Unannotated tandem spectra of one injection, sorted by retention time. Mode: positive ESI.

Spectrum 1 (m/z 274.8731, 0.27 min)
#M/Z;intensity %
111.0099;14.8
112.8926;24.5
116.8909;24.5
148.0048;24.1
148.0601;15.3
155.0461;14.8
156.0412;100.0
156.1539;23.1
168.9608;24.5
202.9457;16.2
227.0690;15.7
227.1946;18.5
239.9196;14.8
273.1251;16.2

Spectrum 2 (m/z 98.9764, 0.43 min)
#M/Z;intensity %
80.9735;5.6
98.9771;100.0

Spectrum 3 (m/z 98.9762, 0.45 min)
#M/Z;intensity %
98.9775;100.0

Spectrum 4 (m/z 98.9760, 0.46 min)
#M/Z;intensity %
98.9760;100.0

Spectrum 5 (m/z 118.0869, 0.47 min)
#M/Z;intensity %
98.9772;13.1
118.0870;100.0

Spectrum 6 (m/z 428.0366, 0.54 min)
#M/Z;intensity %
119.0379;20.3
136.0609;100.0
137.0648;7.4
152.0565;9.1
177.1615;8.6
243.8632;8.3
296.9696;7.1
342.9081;10.0
348.0719;14.0
350.9678;9.7
358.8952;7.4
368.8888;9.1
417.9940;11.1
428.0429;68.8

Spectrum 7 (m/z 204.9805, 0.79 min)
#M/Z;intensity %
98.9791;67.6
116.9857;19.4
132.9620;24.3
134.9978;18.2
150.9659;25.5
158.9732;100.0
158.9977;24.7
162.0079;21.5
162.9831;17.0
176.9866;74.1
177.0076;44.5
181.0018;18.6
189.0087;32.0
195.0169;47.4

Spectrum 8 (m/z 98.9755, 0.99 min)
#M/Z;intensity %
98.0623;3.2
98.9752;100.0
99.0375;2.8

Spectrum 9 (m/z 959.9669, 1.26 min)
#M/Z;intensity %
149.0224;9.6
303.2599;10.5
391.9469;10.5
465.9303;10.0
472.8111;10.5
606.8794;10.5
637.7728;11.0
721.9269;11.0
732.9738;10.5
740.2030;12.4
768.7805;14.8
780.9530;12.4
789.8832;12.9
959.9573;100.0

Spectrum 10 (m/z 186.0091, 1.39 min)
#M/Z;intensity %
84.9606;17.5
98.9753;100.0
113.9470;14.3
116.9839;16.8
140.0069;31.4
141.0083;18.9
143.9964;10.7
145.0110;15.7
148.9737;10.7
151.9712;10.4
155.0242;11.8
163.0207;28.9
176.0219;14.3
181.0029;11.1

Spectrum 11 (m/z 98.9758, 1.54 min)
#M/Z;intensity %
97.9626;4.3
97.9888;4.9
98.0635;6.1
98.9746;100.0

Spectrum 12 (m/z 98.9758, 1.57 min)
#M/Z;intensity %
97.9699;3.2
98.9754;100.0

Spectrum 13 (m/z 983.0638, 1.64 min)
#M/Z;intensity %
226.9037;7.2
545.6540;6.6
582.5580;6.9
620.3513;8.8
677.9543;8.5
685.3144;8.8
687.8637;7.2
703.3621;9.4
755.3014;7.6
901.9899;7.2
921.9229;8.5
922.0074;100.0
922.9941;25.1
924.0056;7.2

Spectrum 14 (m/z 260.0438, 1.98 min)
#M/Z;intensity %
98.9769;43.3
116.0110;15.5
116.9863;28.6
139.9996;34.3
158.0213;20.0
158.9621;13.9
158.9940;67.3
177.0080;100.0
195.0155;31.0
199.1006;14.7
200.0218;20.4
201.9993;13.9
244.1065;17.1
258.2617;14.3

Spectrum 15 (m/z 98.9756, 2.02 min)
#M/Z;intensity %
97.9945;3.3
98.9756;100.0
99.0031;3.6

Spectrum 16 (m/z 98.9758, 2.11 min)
#M/Z;intensity %
82.0647;5.4
98.9755;100.0

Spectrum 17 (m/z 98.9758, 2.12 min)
#M/Z;intensity %
80.9915;3.8
98.9761;100.0

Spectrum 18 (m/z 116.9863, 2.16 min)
#M/Z;intensity %
88.0403;8.5
98.9748;100.0
106.0043;8.8
116.9865;13.3

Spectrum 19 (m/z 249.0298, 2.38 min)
#M/Z;intensity %
98.9730;19.6
128.0430;11.5
128.9915;17.7
136.0595;29.7
146.9857;11.5
147.0021;12.4
164.9652;12.9
178.9863;15.8
189.0046;33.5
195.0689;12.0
203.0228;12.9
207.0165;100.0
220.0210;13.9
245.1045;12.0

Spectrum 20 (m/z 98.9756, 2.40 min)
#M/Z;intensity %
77.9169;2.4
88.0057;3.7
98.9754;100.0

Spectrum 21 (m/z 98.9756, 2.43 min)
#M/Z;intensity %
97.9937;2.5
98.0609;3.0
98.5141;3.9
98.7734;2.9
98.9753;100.0

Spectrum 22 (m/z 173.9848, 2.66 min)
#M/Z;intensity %
84.9576;14.2
90.9453;10.9
111.9839;15.7
114.9453;9.7
115.0093;14.2
116.9758;13.5
128.9851;12.7
132.9576;100.0
142.9559;45.3
143.9530;22.1
150.9703;31.8
155.9757;66.3
165.0100;16.9
173.9882;78.3

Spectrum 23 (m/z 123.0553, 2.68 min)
#M/Z;intensity %
122.0974;2.2
122.8800;2.4
123.0199;1.8
123.0550;100.0

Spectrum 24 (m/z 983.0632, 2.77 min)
#M/Z;intensity %
177.9843;7.0
301.9274;9.9
321.9278;9.6
659.7836;7.7
663.8731;8.3
677.9432;10.9
748.3223;11.5
749.8593;9.0
769.5462;9.6
799.2216;7.0
806.6464;7.7
922.0128;100.0
923.0278;11.9
923.9865;8.0

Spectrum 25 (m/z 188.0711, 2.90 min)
#M/Z;intensity %
98.9742;34.0
99.9799;31.5
100.9950;29.1
116.9862;20.3
124.9746;13.3
126.9811;13.7
143.0019;18.7
144.0765;21.6
145.0834;22.0
146.0177;13.3
146.0589;52.7
165.0033;11.6
171.1378;14.5
188.0717;100.0

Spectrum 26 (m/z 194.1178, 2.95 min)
#M/Z;intensity %
126.0254;6.0
128.9779;4.4
135.0440;44.6
150.9663;3.8
153.9817;14.6
167.0333;5.5
170.9802;5.3
171.9908;6.4
172.0532;4.9
174.9535;5.1
174.9744;6.5
176.0239;4.4
177.0331;5.1
194.1187;100.0

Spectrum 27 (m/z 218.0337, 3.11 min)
#M/Z;intensity %
98.9750;91.3
116.9883;21.8
132.9636;17.4
135.0046;38.1
146.9810;20.7
156.9787;40.2
158.0186;16.3
158.9953;79.9
177.0104;89.7
177.9810;15.2
178.0512;15.8
195.0214;100.0
195.0573;16.9
199.9857;16.9

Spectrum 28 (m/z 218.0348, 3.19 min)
#M/Z;intensity %
98.9784;53.3
102.9732;20.0
112.9907;32.4
127.9617;27.6
128.0254;30.5
150.9701;20.9
152.9679;22.9
158.9994;100.0
177.0108;77.2
178.0219;38.1
191.9935;20.9
195.0214;35.2
200.0218;25.7
218.0315;22.9

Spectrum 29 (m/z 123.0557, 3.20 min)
#M/Z;intensity %
80.0491;8.8
97.9693;4.7
99.9534;4.9
113.9643;13.7
123.0564;100.0

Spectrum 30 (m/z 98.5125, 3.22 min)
#M/Z;intensity %
87.0038;100.0
96.0103;94.4

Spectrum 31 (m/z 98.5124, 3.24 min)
#M/Z;intensity %
77.0025;100.0
90.0149;71.7

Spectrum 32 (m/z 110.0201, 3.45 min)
#M/Z;intensity %
77.9985;14.4
82.9938;13.9
87.0042;100.0
87.9165;13.9
88.0093;32.3
96.0107;48.8
98.0172;12.4
99.0153;14.9
99.9527;34.8

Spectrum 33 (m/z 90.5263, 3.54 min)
#M/Z;intensity %
78.0007;23.3
85.5201;10.4
87.0041;100.0

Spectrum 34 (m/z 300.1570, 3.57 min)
#M/Z;intensity %
136.0607;19.8
147.0794;18.5
149.0973;21.6
166.0550;14.0
178.0977;20.3
182.0495;16.2
190.0969;29.3
208.1083;56.3
240.9027;14.0
254.1131;100.0
255.1205;45.9
268.0879;24.8
271.0366;14.4
300.1594;35.6

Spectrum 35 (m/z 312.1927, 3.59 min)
#M/Z;intensity %
116.0722;12.6
134.0223;13.1
135.0788;13.1
190.1277;14.9
195.1171;15.3
197.0488;13.5
208.9974;15.3
260.0167;13.5
266.1422;15.8
266.1894;18.5
267.1810;19.4
274.0718;16.2
288.0020;13.1
312.1901;100.0

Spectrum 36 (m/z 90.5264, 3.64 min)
#M/Z;intensity %
77.9989;13.9
80.0091;13.5
82.9994;14.7
87.0042;100.0
88.0031;12.4

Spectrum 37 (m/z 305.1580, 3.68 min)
#M/Z;intensity %
105.0693;8.3
132.0573;8.0
142.0155;7.4
144.0218;9.5
147.0880;10.1
236.0494;8.3
246.1227;7.4
251.1480;8.3
257.0558;9.5
259.1037;8.3
263.0501;9.2
270.1188;10.7
303.1276;14.9
305.1546;100.0

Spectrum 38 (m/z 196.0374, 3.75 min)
#M/Z;intensity %
93.0728;6.0
132.9572;11.0
135.0057;5.4
136.0513;6.7
142.0285;6.6
142.9543;11.4
146.9938;8.4
150.9704;9.2
153.9814;17.2
155.9754;100.0
171.0176;5.4
173.9841;41.9
191.9968;5.2
196.0380;83.5

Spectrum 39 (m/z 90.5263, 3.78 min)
#M/Z;intensity %
78.0003;33.2
78.9293;11.2
82.9984;9.3
87.0047;100.0
88.0235;8.3

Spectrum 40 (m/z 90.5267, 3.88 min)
#M/Z;intensity %
77.9997;13.9
79.0175;6.1
80.0068;7.2
87.0048;100.0
88.0055;7.4

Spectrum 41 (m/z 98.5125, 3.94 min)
#M/Z;intensity %
78.0022;72.2
86.0071;69.4
87.0018;100.0

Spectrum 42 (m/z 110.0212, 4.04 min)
#M/Z;intensity %
77.9988;22.5
82.9977;11.0
87.0037;100.0
90.9409;17.3
96.0106;29.8
98.9171;13.6
99.0144;67.5
99.9480;12.0
108.0263;6.8

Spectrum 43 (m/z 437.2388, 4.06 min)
#M/Z;intensity %
177.0067;12.2
179.0526;12.7
186.9571;11.8
191.0572;12.7
214.1239;10.9
292.9834;15.3
293.2089;14.4
294.9895;10.9
295.0335;11.8
361.0318;15.3
390.9650;13.1
415.1434;13.5
435.2153;12.7
437.2332;100.0

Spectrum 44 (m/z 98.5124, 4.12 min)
#M/Z;intensity %
96.0111;100.0

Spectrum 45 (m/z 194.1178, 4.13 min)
#M/Z;intensity %
91.0562;13.2
111.9833;9.7
125.0580;8.3
135.0028;7.6
135.0425;30.9
139.0190;8.0
150.0002;8.0
152.0777;9.7
153.9785;20.5
154.9702;13.5
162.0714;11.1
164.9888;7.6
169.0351;8.7
194.1151;100.0

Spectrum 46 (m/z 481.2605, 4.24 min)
#M/Z;intensity %
129.0568;7.6
196.1029;7.4
272.0220;8.7
336.1479;9.5
351.9069;10.4
353.1435;9.3
357.3264;9.8
376.0358;7.6
377.8358;9.0
447.2238;9.0
457.0877;7.9
478.9177;8.2
479.2364;7.6
481.2639;100.0

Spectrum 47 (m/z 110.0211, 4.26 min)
#M/Z;intensity %
77.9987;56.1
82.9975;22.4
87.0043;100.0
96.0090;74.8
99.0207;38.3
99.9462;15.9

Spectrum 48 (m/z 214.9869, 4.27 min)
#M/Z;intensity %
111.9820;8.3
113.9862;9.4
131.9342;9.1
132.9558;12.8
151.0517;7.6
155.9770;14.3
173.9630;32.0
175.0022;8.3
191.9698;100.0
192.9766;18.2
197.1140;13.5
201.9278;9.9
203.0559;9.1
209.9814;18.0

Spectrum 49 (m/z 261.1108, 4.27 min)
#M/Z;intensity %
85.0285;100.0
98.9749;43.5
147.0576;19.0
158.9956;29.9
159.0125;18.5
172.0008;18.5
177.0072;32.1
178.0110;20.1
195.0186;45.7
215.0550;16.8
220.0367;16.8
224.0930;22.3
227.8025;23.4
261.1135;48.9

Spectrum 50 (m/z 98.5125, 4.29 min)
#M/Z;intensity %
87.0046;100.0

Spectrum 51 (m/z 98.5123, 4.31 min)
#M/Z;intensity %
78.0006;64.2
86.0063;49.1
87.0026;100.0
93.0597;34.0
96.0120;66.1

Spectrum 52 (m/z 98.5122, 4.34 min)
#M/Z;intensity %
79.0017;100.0
87.0053;85.3
96.0072;80.5

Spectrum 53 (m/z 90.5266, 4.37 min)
#M/Z;intensity %
77.9883;9.0
78.0004;27.2
79.0189;19.5
87.0043;100.0

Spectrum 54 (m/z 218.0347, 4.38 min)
#M/Z;intensity %
97.1013;34.7
98.9773;62.7
116.9831;56.0
118.9226;52.0
123.0438;40.0
144.9406;42.7
157.0738;49.4
158.9964;100.0
177.0051;97.3
191.0056;37.3
195.0143;77.3
196.0102;62.7
206.9729;36.0
215.0638;36.0

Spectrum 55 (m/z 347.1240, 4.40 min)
#M/Z;intensity %
117.0757;5.4
166.0502;8.9
204.9775;5.0
229.9892;4.7
258.0784;4.8
263.0939;5.0
268.0967;10.5
269.0981;4.8
285.0984;5.1
286.1992;9.2
319.1243;6.4
320.1378;6.4
345.1383;4.7
347.1224;100.0

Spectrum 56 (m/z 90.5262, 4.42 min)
#M/Z;intensity %
77.9835;11.7
77.9998;23.7
82.0142;7.8
87.0034;100.0
88.0261;8.1

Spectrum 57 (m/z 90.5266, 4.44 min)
#M/Z;intensity %
87.0058;100.0
87.5076;29.1
88.0255;11.4

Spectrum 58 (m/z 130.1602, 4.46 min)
#M/Z;intensity %
90.9053;9.9
110.9761;7.6
112.0759;7.9
113.9450;10.6
113.9658;10.6
120.9880;7.9
122.0302;8.9
128.0222;7.9
128.0595;7.6
130.1606;100.0

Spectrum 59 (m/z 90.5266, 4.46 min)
#M/Z;intensity %
78.0010;30.4
78.0749;5.5
79.0181;11.3
82.9967;16.5
87.0056;100.0
88.0015;10.7
88.0243;8.4

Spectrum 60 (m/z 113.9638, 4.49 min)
#M/Z;intensity %
77.0356;9.5
90.9496;16.8
99.0050;17.2
100.9132;19.1
113.9635;100.0

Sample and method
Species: Mus musculus
Instrument: maXis
Health: autism spectrum disorder model
Data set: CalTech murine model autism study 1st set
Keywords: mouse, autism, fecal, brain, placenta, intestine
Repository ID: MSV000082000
